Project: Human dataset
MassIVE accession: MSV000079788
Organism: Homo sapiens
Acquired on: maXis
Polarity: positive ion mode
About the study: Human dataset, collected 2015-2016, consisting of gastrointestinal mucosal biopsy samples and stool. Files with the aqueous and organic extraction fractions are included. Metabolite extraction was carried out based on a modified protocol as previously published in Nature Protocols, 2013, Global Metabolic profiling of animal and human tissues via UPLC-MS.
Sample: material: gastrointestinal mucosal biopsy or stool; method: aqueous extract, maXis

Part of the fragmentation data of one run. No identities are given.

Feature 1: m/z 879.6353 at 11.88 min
strong (>30%): 879.636
medium (5-30%): 877.157 673.411 354.188 328.179 243.130 131.065
weak (<5%): 654.710 654.328 581.617 577.215 541.730 535.144 407.153 354.135 331.200 248.866 214.026 196.942 184.891 129.098 110.073

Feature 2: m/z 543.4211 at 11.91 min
strong (>30%): 543.420
medium (5-30%): 316.124 313.211 184.038 169.053
weak (<5%): 527.099 418.811 415.676 408.257 374.958 360.738 324.917 299.246 289.053 271.095 265.147 244.881 237.892 191.988 184.068 173.017 131.027

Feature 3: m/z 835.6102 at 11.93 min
strong (>30%): 835.610
medium (5-30%): 656.542 431.231 315.131 232.127 158.964
weak (<5%): 715.379 580.926 575.306 560.009 492.475 450.842 424.288 385.146 378.921 348.157 310.221 281.195 184.892 184.068 159.093 129.100

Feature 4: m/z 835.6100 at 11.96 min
strong (>30%): 835.609
weak (<5%): 790.948 706.443 705.672 650.895 639.751 553.601 552.722 549.316 492.472 478.885 469.113 438.215 350.237 252.274 242.148 223.142 215.100 203.132 185.062 184.095 92.981

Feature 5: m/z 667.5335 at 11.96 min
strong (>30%): 622.027
medium (5-30%): 624.025 623.032 558.007 540.009 385.938 301.275 224.102 215.045 169.191
weak (<5%): 523.568 425.136 405.870 337.163 311.942 301.139 257.245 245.936 213.218 151.113 141.022 99.117

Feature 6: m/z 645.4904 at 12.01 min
strong (>30%): 645.488
medium (5-30%): 637.355 577.234 576.207 418.982 390.764 329.188 326.147 311.156 299.016 284.106 236.948 231.941 213.932 195.066 184.068 180.090 174.992 155.988 121.104 117.972 109.981

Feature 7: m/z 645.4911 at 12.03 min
strong (>30%): 645.489
medium (5-30%): 254.955 215.928 213.931
weak (<5%): 574.829 560.959 485.231 466.341 454.318 443.281 423.248 347.219 339.887 339.177 332.217 331.250 284.294 238.947 188.010 161.131 117.088 109.979

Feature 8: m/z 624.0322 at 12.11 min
strong (>30%): 622.029
medium (5-30%): 540.005 477.988
weak (<5%): 558.013 393.969

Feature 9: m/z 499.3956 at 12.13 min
strong (>30%): 499.395
medium (5-30%): 497.270 490.293 488.925 357.003 343.720 331.195 323.983 309.102 296.871 278.933 267.949 262.939 242.913 210.932 200.903 176.003 166.984 157.967 151.142 142.886 141.003

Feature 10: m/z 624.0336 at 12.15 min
strong (>30%): 622.031
medium (5-30%): 540.007 477.990

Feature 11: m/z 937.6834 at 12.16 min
strong (>30%): 937.681
medium (5-30%): 838.286 720.361 700.740 657.007 642.939 611.047 526.257 452.364 401.132 369.273 362.225 359.295 314.297 301.265 301.124 298.913 258.255 235.187 209.060 165.140 120.085

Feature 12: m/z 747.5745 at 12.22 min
strong (>30%): 747.574
weak (<5%): 705.966 689.359 653.482 598.839 433.360 423.314 416.731 415.138 367.349 330.971 278.922 257.924 234.893 234.037 233.910 219.097 214.054 191.134 184.077 149.138 111.120

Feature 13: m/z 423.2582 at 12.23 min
strong (>30%): 377.230 359.219 341.203 199.005 189.013 187.031 185.015 184.989 174.995 173.013 170.998 167.039 160.994 158.997 156.985 131.002
medium (5-30%): 343.196 181.056 153.024 145.019 126.970 116.974

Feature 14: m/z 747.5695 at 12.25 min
strong (>30%): 747.571
weak (<5%): 696.005 657.495 569.124 538.519 513.667 513.055 407.300 367.153 363.092 346.791 327.241 322.333 313.857 293.822 256.931 235.900 234.904 233.904 189.165 166.132 127.041

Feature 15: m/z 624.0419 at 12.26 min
strong (>30%): 622.039
medium (5-30%): 540.014 477.994
weak (<5%): 475.998

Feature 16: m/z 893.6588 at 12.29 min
strong (>30%): 893.660
medium (5-30%): 769.529 642.298 620.813 608.812 606.137 568.139 518.306 475.074 447.367 438.689 429.182 385.180 335.165 306.980 301.274 283.115 176.974 173.139 136.079 127.146 83.023

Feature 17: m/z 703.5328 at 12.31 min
strong (>30%): 703.534 184.074
medium (5-30%): 658.475 582.510 493.168 412.264 346.791 338.191 337.280 282.134 262.266 252.092 226.067 213.939 208.055 202.026 198.035 189.011 188.016 185.073 184.017 163.990

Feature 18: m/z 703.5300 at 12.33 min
strong (>30%): 703.532
medium (5-30%): 659.187 375.223 363.243 184.074 184.017
weak (<5%): 568.854 425.267 364.888 339.190 338.191 334.162 264.271 242.252 232.027 196.036 184.897 142.943 142.008 131.991 110.058 109.978

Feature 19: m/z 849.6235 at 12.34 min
strong (>30%): 849.624
medium (5-30%): 661.604
weak (<5%): 847.995 717.496 663.860 662.601 643.542 579.810 555.624 467.122 452.748 434.967 405.342 392.707 309.283 264.853 232.127 213.047 185.135 180.998 142.169 129.104

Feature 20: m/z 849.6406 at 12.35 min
strong (>30%): 849.642
medium (5-30%): 184.075
weak (<5%): 774.093 762.243 711.552 674.337 457.821 353.952 349.147 343.197 312.152 305.161 265.853 215.890 213.223 204.084 193.129 185.163 176.030 163.149 120.100 93.044

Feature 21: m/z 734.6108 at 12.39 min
strong (>30%): 572.554 555.540 554.539 300.303 282.292 264.279
medium (5-30%): 574.557 573.553 556.539 555.625 537.527 536.531 518.512 506.518 344.292 314.285 306.894 301.306 283.292 272.268 270.289 204.097

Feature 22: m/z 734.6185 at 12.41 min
strong (>30%): 573.562 572.557 555.545 554.547 536.535 300.307 283.297 282.295
medium (5-30%): 731.606 557.563 556.552 537.535 518.524 344.301 318.316 301.314 273.269 272.276 266.289 265.270 264.282 252.276

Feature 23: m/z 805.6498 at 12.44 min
strong (>30%): 805.652
medium (5-30%): 804.126 530.301 369.370 282.128 99.090
weak (<5%): 803.534 683.474 669.494 623.506 618.592 573.019 524.221 511.299 378.358 330.885 298.925 277.231 237.145 204.104 203.182 147.115

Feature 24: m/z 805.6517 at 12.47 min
strong (>30%): 805.651
medium (5-30%): 184.084
weak (<5%): 772.032 703.047 656.608 655.387 647.295 616.871 458.683 450.985 435.152 373.148 342.799 299.296 233.257 227.078 204.951 191.032 164.938 154.108 127.157 121.109

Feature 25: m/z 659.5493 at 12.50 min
strong (>30%): 659.550
medium (5-30%): 656.509 616.210 567.452 558.627 541.364 521.540 512.199 502.550 500.747 430.922 414.129 405.745 364.924 333.963 327.708 313.246 283.134 264.283 187.990 173.031 134.100

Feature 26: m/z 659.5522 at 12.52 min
strong (>30%): 659.551
medium (5-30%): 655.833 616.235 586.846 533.632 525.799 520.538 410.453 405.766 379.095 377.212 332.983 301.230 285.296 280.282 277.176 268.840 248.924 248.867 190.921 136.072 129.975

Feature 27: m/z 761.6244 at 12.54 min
strong (>30%): 761.620
medium (5-30%): 740.124 729.632 697.099 580.590 521.525 521.316 489.686 487.349 456.133 391.756 390.816 371.181 329.212 325.845 293.182 281.243 274.104 205.170 189.086 156.024 153.027

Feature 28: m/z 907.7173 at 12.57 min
strong (>30%): 907.718
medium (5-30%): 905.447 871.573 871.274 810.295 774.557 698.063 634.817 627.252 513.165 427.371 368.906 321.258 306.858 257.253 238.190 219.219 190.915 152.073 136.991 117.098 103.062

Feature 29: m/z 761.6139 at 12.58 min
strong (>30%): 761.613
medium (5-30%): 573.512 488.762 453.310 405.212 393.278 369.378 343.245 325.003 305.144 217.170 202.982 192.189 184.081 175.146 163.159 111.126
weak (<5%): 368.698 355.000 263.150 242.152 164.931

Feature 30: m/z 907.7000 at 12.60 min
strong (>30%): 907.701
medium (5-30%): 897.999 859.173 815.557 709.426 595.556 567.387 525.222 490.372 429.046 425.348 414.015 408.332 376.189 306.160 293.239 284.304 283.132 257.232 217.154 145.963 96.096

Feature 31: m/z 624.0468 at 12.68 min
strong (>30%): 622.044
medium (5-30%): 540.018 478.001

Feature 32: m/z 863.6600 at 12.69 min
strong (>30%): 863.663
medium (5-30%): 861.857 860.591 726.580 725.574 666.503 543.497 542.506 540.545 523.859 522.520 454.372 434.783 398.954 395.092 350.290 345.981 302.280 269.076 221.893 184.075 154.093

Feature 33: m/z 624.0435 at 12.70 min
strong (>30%): 622.041
medium (5-30%): 558.027 540.016 477.997
weak (<5%): 476.000

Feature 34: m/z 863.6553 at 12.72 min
strong (>30%): 863.653
medium (5-30%): 826.244 737.626 726.606 726.561 725.679 668.485 667.499 666.498 559.055 543.517 540.545 523.535 479.882 438.731 313.104 302.285 286.913 279.985 264.276 146.985 95.088

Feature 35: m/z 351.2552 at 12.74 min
strong (>30%): 264.271 184.075
medium (5-30%): 349.190 265.272 166.066 125.001 104.107
weak (<5%): 264.313 246.916 231.146 185.080 122.043

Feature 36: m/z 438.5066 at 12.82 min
strong (>30%): 438.505 149.025
medium (5-30%): 421.745 399.341 221.008 215.257 215.033 201.030 186.220 183.084 183.041 177.980 173.009 172.988 171.005 167.038 161.011 155.034 141.960 139.993 133.973 121.068

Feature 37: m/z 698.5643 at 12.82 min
strong (>30%): 184.075
medium (5-30%): 641.906 633.048 562.081 526.429 522.401 486.673 476.349 438.402 436.071 391.287 387.243 301.150 285.982 264.270 227.132 202.020 193.826 191.982 183.213 151.146 86.953

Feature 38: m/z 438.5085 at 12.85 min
strong (>30%): 438.510 270.330 149.027
medium (5-30%): 376.895 360.186 339.018 315.176 240.278 239.069 235.938 216.962 204.089 201.002 199.986 189.010 174.994 169.026 167.143 149.979 144.098 127.154 109.047

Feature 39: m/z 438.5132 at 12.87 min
strong (>30%): 438.512
medium (5-30%): 316.163 315.263 310.162 304.791 298.359 278.306 217.966 214.253 188.025 183.001 182.901 177.003 172.946 171.024 159.974 150.026 149.027 142.009 129.981 121.026 113.002

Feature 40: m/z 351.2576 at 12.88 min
strong (>30%): 184.078
medium (5-30%): 349.184 321.152 285.065 277.263 264.274 230.146 185.082 161.082 153.826 125.000 107.091 105.070
weak (<5%): 308.166 285.855 278.215 266.279 265.277 256.272 139.117 104.109 95.092

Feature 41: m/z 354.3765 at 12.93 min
strong (>30%): 354.376 284.299 184.077
medium (5-30%): 312.238 286.302 285.300 264.270 257.960 256.004 199.031 194.894 186.082 166.065 148.090 138.098 126.965 125.000 115.965 112.050 111.118 102.094 95.072

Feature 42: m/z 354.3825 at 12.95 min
strong (>30%): 354.382 184.077
medium (5-30%): 292.810 285.304 284.302 266.291 265.275 264.274 189.006 186.084 185.081 184.108 142.987 137.069 125.005 109.100
weak (<5%): 230.154 227.178 209.028 157.986 148.092 143.008

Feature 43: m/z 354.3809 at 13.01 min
strong (>30%): 184.077
medium (5-30%): 354.380 300.138 292.824 284.309 284.224 272.160 264.274 254.137 230.149 229.132 213.116 211.920 205.901 168.874 163.145 157.003 148.092 135.114 125.005 115.968 95.094

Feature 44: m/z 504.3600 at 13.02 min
strong (>30%): 347.179 291.112
medium (5-30%): 426.355 404.272 403.325 365.197 351.720 348.180 343.302 294.050 293.130 291.153 284.805 281.950 259.922 245.109 220.874 215.075 161.136 159.079 158.045 139.070

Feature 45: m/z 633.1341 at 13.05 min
strong (>30%): 633.136
medium (5-30%): 373.097 361.020 359.052 358.060 357.060 356.066 355.063 343.010 305.009 301.056 300.053 299.054 287.002 285.004 227.032 225.056 224.058 223.058
weak (<5%): 447.109 359.008 297.077

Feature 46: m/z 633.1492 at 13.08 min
strong (>30%): 633.150
medium (5-30%): 612.147 529.366 358.081 357.071 355.068 324.800 301.064 296.067 287.004 282.053 268.995 268.005 267.081 262.118 249.830 239.994 229.925 223.065 174.041 173.130 162.910

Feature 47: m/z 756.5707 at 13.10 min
strong (>30%): 184.078
medium (5-30%): 756.572 185.081 125.004

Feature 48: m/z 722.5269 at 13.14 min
strong (>30%): 359.264 184.077
medium (5-30%): 719.448 683.310 402.906 364.272 361.288 295.264 266.292 237.282 190.901 182.111 173.136 159.130 158.964 142.939 133.105 129.060 119.087 106.075 95.057 92.064

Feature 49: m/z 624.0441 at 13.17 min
strong (>30%): 622.042
medium (5-30%): 540.017 477.997
weak (<5%): 558.028

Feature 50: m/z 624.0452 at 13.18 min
strong (>30%): 622.040
medium (5-30%): 558.027 540.014 477.995
weak (<5%): 393.975

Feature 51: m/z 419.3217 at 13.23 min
strong (>30%): 149.025
medium (5-30%): 417.377 346.192 337.931 316.783 255.076 225.050 213.016 199.027 182.078 174.991 167.046 163.016 152.155 150.027 147.996 133.981 124.998 121.029 116.051 105.069 102.095

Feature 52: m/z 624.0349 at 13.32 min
strong (>30%): 622.032
medium (5-30%): 558.018 540.008 477.992
weak (<5%): 393.973

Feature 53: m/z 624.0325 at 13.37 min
strong (>30%): 622.028
medium (5-30%): 558.015 540.005 477.988

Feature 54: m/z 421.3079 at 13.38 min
strong (>30%): 421.309 365.248
medium (5-30%): 419.372 405.442 405.270 373.239 341.195 258.084 229.066 224.167 213.044 204.023 203.053 202.965 198.045 189.003 184.983 184.073 170.997 167.035 149.022 139.001

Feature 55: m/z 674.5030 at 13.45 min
strong (>30%): 311.255 279.268
medium (5-30%): 535.505 534.488 391.245 385.775 364.260 314.265 312.258 295.265 285.238 266.288 237.218 192.902 184.884 177.159 155.007 137.060 136.116 121.100 111.113 107.082

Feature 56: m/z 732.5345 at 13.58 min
strong (>30%): 184.069
medium (5-30%): 732.534 589.507 185.070
weak (<5%): 590.506 158.201

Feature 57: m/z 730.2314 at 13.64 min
strong (>30%): 184.070
medium (5-30%): 728.002 589.512 363.285 338.270 337.264
weak (<5%): 364.270 355.060 185.071 177.970 95.085

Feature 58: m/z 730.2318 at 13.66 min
strong (>30%): 184.070
medium (5-30%): 730.224 589.502 390.265 385.374 364.286 363.276 338.272 337.268 185.071 172.033
weak (<5%): 667.497 591.520 587.519 355.223 343.236 329.810 306.283 264.235 245.222 166.981 133.085

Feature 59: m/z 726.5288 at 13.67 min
strong (>30%): 363.284 361.265 338.268 337.268
medium (5-30%): 724.509 585.514 544.500 410.245 390.268 365.264 364.294 364.252 307.289 306.271 284.289 266.281 261.162 220.209 164.005 147.113 135.116 133.099

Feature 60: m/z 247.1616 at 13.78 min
strong (>30%): 148.084 124.086
medium (5-30%): 245.181 238.044 232.104 230.152 205.108 198.103 189.112 173.129 173.061 165.110 163.981 162.123 158.059 157.096 149.993 149.091 125.084 123.948 107.055 75.944

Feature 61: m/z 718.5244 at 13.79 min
strong (>30%): 577.506
medium (5-30%): 580.500 579.519 578.508 568.488 515.029 378.261 342.764 341.403 308.291 284.811 265.247 265.201 256.922 240.234 239.229 231.145 184.069 138.047 137.131 109.111 107.964

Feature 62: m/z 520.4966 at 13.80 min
strong (>30%): 282.277 264.264
medium (5-30%): 502.471 491.335 403.810 381.177 353.108 352.241 351.250 307.068 295.117 285.096 265.265 252.262 237.225 233.066 199.016 196.966 190.897 169.018 162.904 155.067

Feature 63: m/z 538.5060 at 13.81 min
strong (>30%): 264.263
medium (5-30%): 282.273 265.266 252.262
